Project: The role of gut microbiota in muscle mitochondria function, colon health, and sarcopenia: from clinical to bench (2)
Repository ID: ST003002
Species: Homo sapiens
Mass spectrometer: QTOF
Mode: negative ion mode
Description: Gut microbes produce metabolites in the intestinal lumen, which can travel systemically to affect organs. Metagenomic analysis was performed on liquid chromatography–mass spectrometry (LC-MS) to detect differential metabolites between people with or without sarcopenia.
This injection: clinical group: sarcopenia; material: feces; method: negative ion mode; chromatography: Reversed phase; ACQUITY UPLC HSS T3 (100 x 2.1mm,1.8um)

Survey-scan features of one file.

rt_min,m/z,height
0.18,155.977,3.3e2
0.24,605.885,3.2e2
0.25,628.870,2.7e2
0.35,197.962,3.1e2
0.44,605.884,2.7e2
0.51,605.885,2.4e2
0.58,103.976,2.6e2
0.60,197.962,3.7e2
0.68,286.003,1.3e3
0.68,450.008,1.1e3
0.68,425.040,1.0e3
0.68,589.045,9.9e2
0.68,207.967,7.9e2
0.68,232.975,7.6e2
0.68,161.093,7.0e2
0.68,523.015,5.5e2
0.69,194.989,1.0e3
0.69,611.039,1.0e3
0.69,213.085,8.2e2
0.69,287.110,6.2e2
0.69,101.002,5.6e2
0.69,435.965,5.5e2
0.69,230.076,4.3e2
0.69,280.978,4.1e2
0.69,273.094,3.5e2
0.70,649.007,1.3e3
0.70,627.013,1.1e3
0.70,582.978,1.1e3
0.70,664.981,6.7e2
0.70,731.010,6.5e2
0.70,405.973,5.0e2
0.70,243.095,4.1e2
0.70,418.973,1.3e3
0.70,500.976,1.0e3
0.70,478.982,9.8e2
0.70,238.994,7.6e2
0.70,642.988,5.8e2
0.70,336.970,5.3e2
0.70,560.984,5.0e2
0.70,383.003,5.0e2
0.70,317.146,3.4e2
0.71,462.928,1.2e3
0.71,314.895,8.9e2
0.71,396.898,6.5e2
0.71,478.901,6.2e2
0.71,440.933,5.8e2
0.71,382.006,5.3e2
0.71,281.248,4.0e2
0.72,276.847,1.5e3
0.72,342.956,9.5e2
0.72,118.942,8.5e2
0.72,134.961,7.1e2
0.72,302.136,7.1e2
0.72,97.960,6.5e2
0.72,284.125,6.0e2
0.72,276.928,4.5e2
0.72,981.015,3.3e2
0.72,262.952,2.7e2
0.73,194.067,1.1e3
0.73,156.028,6.5e2
0.74,104.036,7.6e2
0.74,239.076,4.3e2
0.74,253.055,3.4e2
0.75,207.051,1.0e3
0.75,192.988,6.9e2
0.75,165.041,1.5e3
0.75,181.966,1.4e3
0.75,119.947,1.1e3
0.75,175.025,1.1e3
0.75,262.057,7.1e2
0.75,185.022,6.1e2
0.75,178.022,5.3e2
0.76,118.969,1.5e3
0.76,206.009,1.4e3
0.76,145.999,1.2e3
0.76,232.049,9.5e2
0.76,258.983,9.2e2
0.76,228.036,8.1e2
0.76,260.981,6.5e2
0.76,359.017,4.7e2
0.76,236.995,3.9e2
0.77,394.057,1.1e3
0.77,523.018,7.0e2
0.77,476.059,6.7e2
0.77,250.030,6.6e2
0.77,173.016,4.4e2
0.78,545.011,1.5e3
0.78,529.036,8.9e2
0.78,256.091,7.9e2
0.78,153.017,7.8e2
0.78,396.980,7.5e2
0.78,410.032,4.2e2
0.78,186.017,3.0e2
0.79,567.005,1.5e3
0.79,582.978,1.5e3
0.79,469.028,1.3e3
0.79,241.080,1.3e3
0.79,238.993,1.0e3
0.79,598.952,8.2e2
0.79,336.971,7.5e2
0.79,551.030,6.1e2
0.79,252.046,4.8e2
0.79,326.070,3.5e2
0.79,280.078,1.0e3
0.79,362.080,9.9e2
0.79,212.065,6.9e2
0.79,378.054,5.9e2
0.79,483.133,5.0e2
0.79,300.048,4.0e2
0.79,187.009,3.6e2
0.80,196.059,1.3e3
0.80,340.086,1.2e3
0.80,214.049,1.1e3
0.80,244.166,6.9e2
0.80,423.110,4.6e2
0.80,342.083,3.9e2
0.81,112.052,1.0e3
0.81,401.129,8.6e2
0.81,142.051,8.3e2
0.81,83.014,7.0e2
0.81,154.062,5.6e2
0.81,280.102,4.5e2
0.81,95.015,4.4e2
0.81,182.046,4.3e2
0.81,317.145,3.9e2
0.81,149.101,3.6e2
0.82,382.135,1.5e3
0.82,304.103,1.3e3
0.82,118.051,1.3e3
0.82,169.062,1.2e3
0.82,339.139,1.1e3
0.82,145.062,1.0e3
0.82,300.126,7.6e2
0.82,194.066,5.9e2
0.82,157.062,5.6e2
0.82,55.019,5.1e2
0.82,253.092,4.5e2
0.83,122.025,1.5e3
0.83,334.074,1.2e3
0.83,172.062,1.2e3
0.83,255.132,1.1e3
0.83,132.031,1.1e3
0.83,155.045,1.0e3
0.83,217.118,9.9e2
0.83,143.035,9.3e2
0.83,458.186,9.2e2
0.83,203.104,8.8e2
0.83,156.067,6.6e2
0.83,144.066,6.2e2
0.83,112.041,6.0e2
0.83,121.040,5.9e2
0.83,544.186,5.8e2
0.83,84.046,5.7e2
0.83,158.082,4.5e2
0.83,201.088,4.2e2
0.83,285.108,4.2e2
0.83,186.077,4.1e2
0.83,136.992,3.7e2
0.83,185.093,3.5e2
0.83,253.055,3.1e2
0.84,187.109,1.5e3
0.84,177.040,1.5e3
0.84,115.004,1.3e3
0.84,258.057,1.0e3
0.84,177.076,9.7e2
0.84,368.118,9.1e2
0.84,245.114,8.5e2
0.84,105.020,7.8e2
0.84,216.090,6.8e2
0.84,379.084,6.6e2
0.84,233.067,6.2e2
0.84,418.112,5.6e2
0.84,97.030,5.1e2
0.84,231.098,5.1e2
0.84,363.139,4.7e2
0.84,209.066,4.6e2
0.84,145.050,4.6e2
0.84,57.035,4.4e2
0.84,135.066,4.3e2
0.84,284.124,4.3e2
0.84,232.082,4.2e2
0.84,346.081,4.2e2
0.84,302.134,3.5e2
0.84,281.087,3.4e2
0.84,132.067,1.5e3
0.84,175.072,1.5e3
0.84,207.051,1.4e3
0.84,140.083,1.3e3
0.84,131.035,1.2e3
0.84,193.072,1.2e3
0.84,217.032,1.1e3
0.84,200.056,1.1e3
0.84,262.056,1.0e3
0.84,243.062,1.0e3
0.84,272.077,9.7e2
0.84,94.981,9.3e2
0.84,191.020,9.3e2
0.84,159.030,9.0e2
0.84,176.057,8.3e2
0.84,117.020,8.0e2
0.84,204.051,7.4e2
0.84,125.025,7.2e2
0.84,190.072,6.8e2
0.84,115.040,6.7e2
0.84,356.031,5.9e2
0.84,308.098,5.7e2
0.84,274.094,5.4e2
0.84,185.022,5.4e2
0.84,137.035,5.1e2
0.84,485.150,4.7e2
0.84,506.198,4.6e2
0.84,240.028,4.4e2
0.84,166.018,4.4e2
0.84,293.088,4.3e2
0.84,383.120,4.0e2
0.84,94.031,4.0e2
0.84,526.178,3.9e2
0.84,157.013,3.7e2
0.85,366.114,1.2e3
0.85,197.068,1.1e3
0.85,99.009,9.4e2
0.85,215.055,7.3e2
0.85,292.103,5.1e2
0.85,404.104,5.0e2
0.85,283.078,4.3e2
0.85,219.051,4.0e2
0.85,955.968,3.8e2
0.85,300.079,3.4e2
0.85,289.025,3.2e2
0.85,98.026,2.9e2
0.86,189.040,1.3e3
0.86,386.093,7.5e2
0.86,230.067,6.2e2
0.86,350.109,6.1e2
0.86,148.043,6.0e2
0.86,375.104,5.6e2
0.86,287.050,4.9e2
0.86,137.025,4.2e2
0.86,80.965,3.6e2
0.87,111.020,1.5e3
0.87,180.067,1.1e3
0.87,218.028,6.4e2
0.87,279.039,5.3e2
0.87,261.058,3.5e2
0.88,258.082,9.3e2
0.89,176.981,9.8e2
0.89,359.014,9.4e2
0.89,157.035,8.3e2
0.89,119.947,7.4e2
0.89,400.094,6.3e2
0.89,283.027,5.2e2
0.89,274.060,4.5e2
0.89,225.933,4.0e2
0.89,219.978,1.0e3
0.89,291.988,7.3e2
0.89,173.013,6.4e2
0.89,206.975,6.3e2
0.89,192.959,5.9e2
0.89,178.977,5.2e2
0.89,267.943,4.6e2
0.90,189.957,1.5e3
0.90,151.026,1.5e3
0.90,171.015,4.6e2
0.91,194.928,1.0e3
0.91,165.913,6.4e2
0.91,103.977,5.7e2
0.91,143.990,3.9e2
0.91,247.014,3.6e2
0.92,169.018,5.8e2
0.93,78.035,7.5e2
0.93,170.834,2.9e2
0.94,122.025,1.0e3
0.94,187.108,3.3e2
0.95,322.021,3.2e2
0.96,204.086,4.8e2
0.96,186.041,3.4e2
0.98,116.054,8.1e2
0.98,174.078,6.7e2
0.98,257.915,4.0e2
0.99,269.914,4.3e2
0.99,184.063,3.7e2
0.99,227.903,2.9e2
1.00,139.051,1.3e3
1.00,130.944,6.0e2
1.00,95.062,4.4e2
1.00,117.020,3.5e2
1.01,245.114,2.5e2
1.02,279.015,4.3e2
1.02,981.015,4.2e2
1.02,321.904,3.8e2
1.02,134.865,3.4e2
1.02,285.927,3.3e2
1.03,283.931,4.6e2
1.03,217.026,3.9e2
1.03,287.160,3.6e2
1.03,267.943,3.1e2
1.04,176.029,3.4e2
1.04,319.906,4.0e2
1.05,303.952,5.9e2
1.05,303.921,4.3e2
1.06,155.952,4.0e2
1.07,181.938,3.7e2
1.07,157.863,3.4e2
1.09,255.821,1.4e3
1.09,143.865,1.4e3
1.09,257.819,1.2e3
1.09,203.104,6.3e2
1.09,259.816,4.7e2
1.09,378.917,4.5e2
1.09,201.890,3.4e2
1.09,393.893,3.1e2
1.09,127.871,1.1e3
1.09,177.845,7.3e2
1.10,176.837,1.1e3
1.10,201.802,1.0e3
1.10,187.108,8.4e2
1.10,158.847,5.1e2
1.10,257.916,4.1e2
1.10,983.990,3.3e2
1.10,1036.992,3.1e2
1.11,216.909,1.0e3
1.11,178.834,9.7e2
1.11,81.954,4.8e2
1.11,384.934,3.9e2
1.12,148.043,1.2e3
1.12,97.961,1.0e3
1.12,85.030,1.0e3
1.12,197.067,9.6e2
1.12,191.020,8.6e2
1.12,173.094,6.9e2
1.12,386.093,6.6e2
1.12,167.021,6.2e2
1.12,258.145,4.9e2
1.12,244.131,4.2e2
1.13,92.026,1.3e3
1.13,82.954,1.0e3
1.13,189.041,9.9e2
1.13,217.119,9.8e2
1.13,183.016,7.9e2
1.13,133.015,7.5e2
1.13,144.066,7.0e2
1.13,246.098,6.7e2
1.13,230.067,5.8e2
1.13,231.135,5.6e2
1.13,88.989,5.4e2
1.13,304.151,5.0e2
1.13,368.083,4.8e2
1.13,309.086,3.3e2
1.14,137.025,7.0e2
1.14,279.993,5.2e2
1.14,108.020,1.4e3
1.14,248.023,9.2e2
1.14,191.056,6.0e2
1.14,162.040,5.7e2
1.14,281.036,5.7e2
1.15,169.018,5.7e2
1.15,437.098,2.9e2
1.16,402.124,1.3e3
1.16,375.105,9.5e2
1.16,377.103,4.0e2
1.16,130.943,2.9e2
1.18,174.077,1.5e3
1.18,283.930,1.2e3
1.18,245.114,9.3e2
1.18,319.907,8.2e2
1.18,321.904,7.9e2
1.18,123.902,4.1e2
1.18,287.996,3.7e2
1.19,232.083,5.6e2
1.19,217.025,5.0e2
1.19,200.056,4.7e2
1.19,157.051,1.0e3
1.19,83.051,7.8e2
1.19,301.973,6.4e2
1.19,244.043,6.1e2
1.19,186.077,4.5e2
1.19,222.041,3.4e2
1.19,290.929,3.3e2
1.20,87.046,1.4e3
1.20,131.035,1.2e3
1.20,220.991,8.1e2
1.20,412.061,6.7e2
1.20,279.015,6.5e2
1.20,266.077,6.0e2
1.20,250.037,4.4e2
1.20,332.019,2.9e2
1.21,375.025,5.7e2
1.21,173.082,3.9e2
1.21,404.089,3.8e2
1.21,186.857,3.1e2
1.21,212.091,3.0e2
1.22,222.991,7.4e2
1.22,173.046,7.2e2
1.23,287.160,9.7e2
1.23,981.016,3.5e2
1.23,213.125,3.4e2
1.24,206.021,5.9e2
1.24,120.038,5.3e2
1.24,259.130,4.1e2
1.24,247.840,4.0e2
